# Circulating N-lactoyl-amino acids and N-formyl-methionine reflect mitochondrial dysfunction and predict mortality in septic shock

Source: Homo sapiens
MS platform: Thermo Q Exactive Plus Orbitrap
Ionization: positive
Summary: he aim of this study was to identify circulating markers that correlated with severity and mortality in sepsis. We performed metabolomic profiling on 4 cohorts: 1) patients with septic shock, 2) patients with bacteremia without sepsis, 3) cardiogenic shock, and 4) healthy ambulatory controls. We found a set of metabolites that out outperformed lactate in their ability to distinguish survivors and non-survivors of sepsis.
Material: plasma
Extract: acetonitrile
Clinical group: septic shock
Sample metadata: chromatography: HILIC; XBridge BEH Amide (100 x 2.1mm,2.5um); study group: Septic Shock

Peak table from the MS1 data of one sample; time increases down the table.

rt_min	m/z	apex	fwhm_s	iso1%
1.71	510.355	1.6e6	5	29
1.71	833.317	1.5e6	7	42
1.71	542.324	1.1e6	6	32
1.71	356.279	7.6e5	5	-
1.71	104.107	3.6e5	5	-
1.71	438.298	2.4e5	5	-
1.73	508.376	1.3e6	5	32
1.73	366.264	5.9e5	5	-
1.73	554.393	5.1e5	6	29
1.73	991.672	4.8e5	5	-
1.73	302.117	4.6e5	5	-
1.73	508.340	4.0e5	5	-
1.73	528.310	3.3e5	7	-
1.73	825.213	2.5e5	8	47
1.73	274.118	2.3e5	6	-
1.73	534.295	2.3e5	6	-
1.73	124.083	2.1e5	6	-
1.73	133.797	1.8e5	6	-
1.73	122.060	1.6e5	13	-
1.73	360.138	1.2e5	7	-
1.75	482.324	1.3e6	7	26
1.75	143.078	5.3e5	13	-
1.75	504.309	1.7e5	5	-
1.77	482.360	1.1e6	7	24
1.77	480.309	9.7e5	7	32
1.77	416.316	3.0e5	5	-
1.77	282.064	1.2e5	8	-
1.79	112.076	1.6e6	7	6
1.79	563.228	1.1e6	34	32
1.79	249.135	7.2e5	9	15
1.79	168.066	6.9e5	8	-
1.79	72.081	3.8e5	18	-
1.79	330.264	2.4e5	6	-
1.79	758.625	1.9e5	6	-
1.81	478.293	1.8e6	7	21
1.81	313.096	1.0e6	8	16
1.81	454.293	7.0e5	6	26
1.81	266.123	5.5e5	9	-
1.81	185.044	5.3e5	15	-
1.81	203.091	4.7e5	16	-
1.81	139.003	4.4e5	9	-
1.81	186.058	4.3e5	12	-
1.81	166.032	4.1e5	15	-
1.81	412.144	3.0e5	21	28
1.81	132.102	3.0e5	9	-
1.81	111.008	2.2e5	8	-
1.81	533.181	1.8e5	6	-
1.81	175.060	1.7e5	12	-
1.81	206.012	1.6e5	8	-
1.81	431.246	1.5e5	7	-
1.81	187.075	1.4e5	12	-
1.81	787.663	1.4e5	7	-
1.81	97.040	1.4e5	11	-
1.83	400.342	1.3e6	6	28
1.83	424.342	1.0e6	6	30
1.83	398.326	9.8e5	6	-
1.83	181.072	9.6e5	13	11
1.83	468.308	8.5e5	6	23
1.83	157.050	6.6e5	16	-
1.83	271.079	6.3e5	8	-
1.83	268.100	4.0e5	9	-
1.83	673.528	3.8e5	6	-
1.83	676.547	3.5e5	7	-
1.83	392.091	3.2e5	35	-
1.83	904.590	2.8e5	6	71
1.83	689.558	2.7e5	7	-
1.83	141.102	2.4e5	11	-
1.83	214.144	1.6e5	9	-
1.83	196.144	1.4e5	25	-
1.83	251.022	1.4e5	15	-
1.85	86.060	1.0e6	9	-
1.85	298.155	9.1e5	18	20
1.85	199.144	8.9e5	7	-
1.85	230.085	7.0e5	11	13
1.85	617.239	3.5e5	8	28
1.85	188.092	3.0e5	11	-
1.85	144.102	3.0e5	11	-
1.85	297.102	2.1e5	12	-
1.85	204.069	2.0e5	12	-
1.85	394.295	1.7e5	13	-
1.85	183.113	1.7e5	14	-
1.85	230.048	1.7e5	11	-
1.85	270.124	1.7e5	9	-
1.85	82.065	1.7e5	13	-
1.85	350.163	1.4e5	7	-
1.87	213.098	8.7e5	14	-
1.87	187.144	5.9e5	14	-
1.87	334.165	5.5e5	13	18
1.87	192.160	4.8e5	12	-
1.87	372.311	4.0e5	8	22
1.87	132.068	3.1e5	8	-
1.87	257.186	3.0e5	7	-
1.87	84.044	2.9e5	15	-
1.87	237.069	2.2e5	14	-
1.87	675.281	2.1e5	11	-
1.87	185.103	1.7e5	11	-
1.87	187.108	1.4e5	11	-
1.89	123.080	5.3e5	12	-
1.89	95.086	1.5e5	15	-
1.89	876.298	1.4e5	21	-
1.91	401.138	3.9e5	18	-
1.93	190.090	1.2e6	13	14
1.93	114.037	7.1e5	33	-
1.93	154.086	4.8e5	13	-
1.93	208.057	3.4e5	15	-
1.93	224.061	2.2e5	14	-
1.93	549.212	2.1e5	28	-
1.93	140.082	1.9e5	25	-
1.93	178.090	1.7e5	9	-
1.93	108.044	1.6e5	18	-
1.93	171.076	1.5e5	34	-
1.93	640.219	1.5e5	11	-
1.93	165.048	1.3e5	15	-
1.93	692.249	1.3e5	12	-
1.93	80.467	1.2e5	15	-
1.95	175.087	9.1e5	15	13
1.95	297.138	7.3e5	16	14
1.95	132.068	4.0e5	7	-
1.95	535.155	3.7e5	26	-
1.95	535.164	3.3e5	19	-
1.95	126.066	3.2e5	19	-
1.95	283.122	2.7e5	16	-
1.95	413.110	1.9e5	9	-
1.95	283.175	1.6e5	13	-
1.95	242.150	1.6e5	7	-
1.95	518.139	1.6e5	7	-
1.95	248.095	1.5e5	12	-
1.97	143.079	5.0e5	8	-
1.97	209.138	4.1e5	12	-
1.97	141.066	1.3e5	46	-
1.99	376.096	1.9e6	30	17
1.99	123.055	1.8e6	7	8
1.99	332.149	1.2e6	18	24
1.99	349.133	1.1e6	8	19
1.99	344.228	9.2e5	14	17
1.99	476.306	6.7e5	18	23
1.99	300.201	4.4e5	15	20
1.99	195.123	4.0e5	12	-
1.99	239.149	3.3e5	13	-
1.99	300.192	1.9e5	8	-
1.99	206.051	1.4e5	16	-
1.99	133.086	1.2e5	9	-
2.01	115.050	1.9e6	26	5
2.01	165.063	1.8e6	12	6
2.01	223.054	1.1e6	22	9
2.01	388.254	9.3e5	15	18
2.01	556.126	7.6e5	31	27
2.01	359.135	6.3e5	32	-
2.01	307.138	5.9e5	9	18
2.01	677.270	5.5e5	13	41
2.01	144.079	5.2e5	13	-
2.01	182.129	4.4e5	14	-
2.01	660.244	3.4e5	9	-
2.01	682.226	3.1e5	12	42
2.01	323.042	2.6e5	20	-
2.01	608.385	2.1e5	18	-
2.01	122.060	1.5e5	23	-
2.01	518.203	1.5e5	18	-
2.01	382.052	1.3e5	22	-
2.01	181.043	1.2e5	18	-
2.03	216.069	2.0e6	12	9
2.03	118.086	1.2e6	16	-
2.03	432.280	7.5e5	16	20
2.03	332.106	7.1e5	20	13
2.03	188.139	5.7e5	12	-
2.03	160.108	4.1e5	12	-
2.03	564.359	3.6e5	19	-
2.03	181.037	3.5e5	9	-
2.03	207.110	3.5e5	12	-
2.03	335.091	3.0e5	15	-
2.03	285.156	2.6e5	8	-
2.03	342.110	2.3e5	21	-
2.03	733.231	1.9e5	12	39
2.03	443.134	1.8e5	11	-
2.03	142.086	1.7e5	12	-
2.03	411.094	1.7e5	26	-
2.03	283.049	1.5e5	15	-
2.03	327.201	1.3e5	13	-
2.03	176.049	1.3e5	9	-
2.03	256.175	1.2e5	9	-
2.05	184.097	7.7e5	12	10
2.05	125.107	5.3e5	14	-
2.05	302.138	4.4e5	18	19
2.05	155.085	4.2e5	14	15
2.05	115.087	2.1e5	28	-
2.05	339.016	1.8e5	19	-
2.05	212.118	1.8e5	19	-
2.05	186.126	1.7e5	11	-
2.05	251.175	1.6e5	15	-
2.07	281.106	2.6e5	14	-
2.07	312.192	1.3e5	7	-
2.09	170.118	2.1e6	12	10
2.09	303.056	1.4e6	20	11
2.09	126.091	1.4e6	12	9
2.09	303.065	4.5e5	19	-
2.09	243.182	4.3e5	13	-
2.09	143.088	3.7e5	9	-
2.09	241.064	2.4e5	11	-
2.09	99.044	1.6e5	19	-
2.09	601.112	1.6e5	16	-
2.09	320.124	1.2e5	28	-
2.11	173.128	4.0e5	13	-
2.11	820.224	3.8e5	19	32
2.11	203.139	2.2e5	13	-
2.11	496.370	1.4e5	13	-
2.11	359.113	1.4e5	12	-
2.11	302.096	1.4e5	21	-
2.11	740.216	1.3e5	19	-
2.11	360.138	1.2e5	22	-
2.13	343.267	8.6e5	25	-
2.13	125.015	3.1e5	22	-
2.13	821.316	1.5e5	32	70
2.13	198.031	1.4e5	26	-
2.13	303.170	1.4e5	23	-
2.14	141.010	2.1e5	20	-
2.14	301.078	2.0e5	7	-
2.14	239.077	1.5e5	23	-
2.16	535.252	1.8e5	22	-
2.16	348.144	1.8e5	14	-
2.16	169.005	1.7e5	20	-
2.16	518.139	1.4e5	7	-
2.18	104.071	1.9e6	11	5
2.18	75.055	7.4e5	11	-
2.18	123.047	6.6e5	9	-
2.18	568.339	5.8e5	28	-
2.18	200.128	2.5e5	24	-
2.18	330.264	2.5e5	25	-
2.18	226.082	2.4e5	13	-
2.18	570.356	2.1e5	26	42
2.18	655.254	1.9e5	9	-
2.18	192.044	1.8e5	11	-
2.18	639.243	1.6e5	21	-
2.18	490.175	1.4e5	32	-
2.18	737.223	1.4e5	9	-
2.18	170.081	1.3e5	12	-
2.20	545.343	1.3e6	27	-
2.20	116.071	5.8e5	21	-
2.20	86.060	5.6e5	11	-
2.20	194.104	4.6e5	13	-
2.20	342.202	4.3e5	19	18
2.20	486.197	3.7e5	25	-
2.20	167.074	3.5e5	9	-
2.20	225.061	2.9e5	13	-
2.20	130.159	2.7e5	17	-
2.20	153.073	2.4e5	7	-
2.20	105.037	2.3e5	9	-
2.20	341.252	1.7e5	25	-
2.20	511.359	1.3e5	21	-
2.20	348.180	1.3e5	26	-
2.20	542.147	1.2e5	28	-
2.20	243.116	1.2e5	11	-
2.22	209.117	1.3e5	21	-
2.24	220.060	1.5e6	18	13
2.24	670.229	7.1e5	11	42
2.24	156.102	3.5e5	12	-
2.24	153.072	2.5e5	12	-
2.24	508.340	1.6e5	24	-
2.24	548.371	1.3e5	19	-
2.24	344.270	1.2e5	20	-
2.26	298.133	2.1e5	13	-
2.26	496.388	1.2e5	21	-
2.28	237.123	1.3e6	14	13
2.28	463.232	1.0e6	28	29
2.28	151.097	8.3e5	11	-
2.28	340.248	8.0e5	25	-
2.28	169.097	6.0e5	18	9
2.28	496.310	3.1e5	19	-
2.28	133.086	2.8e5	8	-
2.28	211.108	2.8e5	12	-
2.28	168.123	2.3e5	11	-
2.28	127.087	2.1e5	17	-
2.28	164.074	2.1e5	16	-
2.28	251.037	1.9e5	13	-
2.30	130.086	2.1e6	13	6
2.30	510.355	5.0e5	26	-
2.30	251.128	4.6e5	21	19
2.30	231.076	2.6e5	19	-
2.30	239.048	2.6e5	20	-
2.30	171.080	2.2e5	20	-
2.30	217.159	2.0e5	26	-
2.30	546.119	1.9e5	25	-
2.30	362.171	1.9e5	17	-
2.30	528.309	1.6e5	21	-
2.30	141.102	1.5e5	12	-
2.30	198.124	1.4e5	13	-
2.32	154.050	1.2e6	11	8
2.32	173.078	1.1e6	11	8
2.32	495.327	7.6e5	23	-
2.32	542.323	6.7e5	20	28
2.32	124.076	6.5e5	13	-
2.32	328.248	4.3e5	27	21
2.32	508.376	4.1e5	21	32
2.32	208.097	4.0e5	19	-
2.32	503.296	2.7e5	24	-
2.32	180.102	2.4e5	18	-
2.32	267.145	2.2e5	14	-
2.32	318.254	1.2e5	26	-
2.32	314.117	1.2e5	12	-
2.34	241.093	1.7e6	12	11
2.34	136.043	1.4e6	10	-
2.34	175.048	8.4e5	11	-
2.34	311.070	7.2e5	18	16
2.34	526.293	6.7e5	23	30
2.34	429.212	3.9e5	26	-
2.34	432.223	2.9e5	27	-
2.34	224.066	2.4e5	12	-
2.34	159.076	2.1e5	11	-
2.34	386.181	2.1e5	25	-
2.34	326.061	2.0e5	18	-
2.34	123.092	2.0e5	13	-
2.34	484.312	1.9e5	23	-
2.34	991.672	1.8e5	10	69
2.34	270.063	1.6e5	16	-
2.34	108.044	1.6e5	12	-
2.34	360.165	1.4e5	23	-
2.34	225.098	1.4e5	12	-
2.34	188.092	1.3e5	16	-
2.34	398.275	1.3e5	22	-
2.36	259.177	8.7e5	12	16
2.36	177.066	5.0e5	12	-
2.36	534.295	3.4e5	12	34
2.36	232.064	1.3e5	12	-
2.38	518.322	2.1e6	13	27
2.38	151.062	1.3e6	11	7
2.38	223.105	5.8e5	13	-
2.38	480.309	5.0e5	23	25
2.38	182.027	4.1e5	13	-
2.38	554.393	3.0e5	11	33
2.38	272.143	2.0e5	12	-
2.40	317.252	8.9e5	26	-
2.40	502.293	8.9e5	24	-
2.40	482.324	6.0e5	23	28
2.40	338.232	5.9e5	22	20
2.40	482.360	4.6e5	21	30
2.40	350.160	2.5e5	12	-
2.40	479.296	2.3e5	23	-
2.40	109.076	2.0e5	12	-
2.40	149.071	1.8e5	20	-
2.40	362.107	1.7e5	25	-
2.40	386.082	1.6e5	18	-
2.40	516.306	1.6e5	12	-
2.40	200.092	1.5e5	10	-
2.40	305.186	1.5e5	16	-
2.40	327.093	1.4e5	13	-
2.40	186.087	1.2e5	10	-
2.42	160.097	1.9e6	10	8
2.42	315.236	1.6e6	23	12
2.42	269.059	1.3e6	17	-
2.42	242.048	8.1e5	14	9
2.42	313.085	6.4e5	16	16
2.42	251.077	6.1e5	8	10
2.42	468.308	5.9e5	23	24
2.42	137.046	5.5e5	10	-
2.42	384.274	5.4e5	28	25
2.42	320.149	4.7e5	12	-
2.42	212.074	4.6e5	12	15
2.42	333.051	4.2e5	10	-
2.42	274.183	3.2e5	22	-
2.42	148.097	3.1e5	10	-
2.42	285.181	2.3e5	22	-
2.42	495.222	2.2e5	31	35
2.42	342.158	2.0e5	17	-
2.42	251.048	1.9e5	19	-
2.42	297.138	1.8e5	13	-
2.42	282.145	1.2e5	17	-
2.42	239.164	1.2e5	18	-
2.44	270.043	6.9e5	17	11
2.44	350.117	6.7e5	22	16
2.44	386.290	6.7e5	44	-
2.44	171.113	5.5e5	7	-
2.44	135.044	4.5e5	40	-
2.44	95.024	4.4e5	8	-
2.44	112.051	4.3e5	7	-
2.44	189.123	4.1e5	8	-
2.44	454.293	3.9e5	24	27
2.44	335.067	3.8e5	8	-
2.44	246.080	3.6e5	10	-
2.44	131.049	3.5e5	22	-
2.44	253.143	3.3e5	11	-
2.44	264.030	3.0e5	10	-
2.44	129.066	3.0e5	10	-
2.44	194.081	3.0e5	14	-
2.44	157.097	2.5e5	8	-
2.44	167.034	2.4e5	24	-
2.44	206.081	2.1e5	20	-
2.44	142.086	2.1e5	10	-
2.44	416.316	2.1e5	18	33
2.44	182.078	1.9e5	8	-
2.44	128.071	1.8e5	13	-
2.44	491.152	1.5e5	7	-
2.44	451.194	1.4e5	10	-
2.44	371.138	1.4e5	12	-
2.44	298.111	1.4e5	14	-
2.44	117.070	1.4e5	16	-
2.44	297.181	1.3e5	24	-
2.44	319.190	1.3e5	31	-
2.44	514.093	1.2e5	18	-
2.46	478.293	9.0e5	25	-
2.46	149.023	7.9e5	38	10
2.46	493.168	7.3e5	20	22
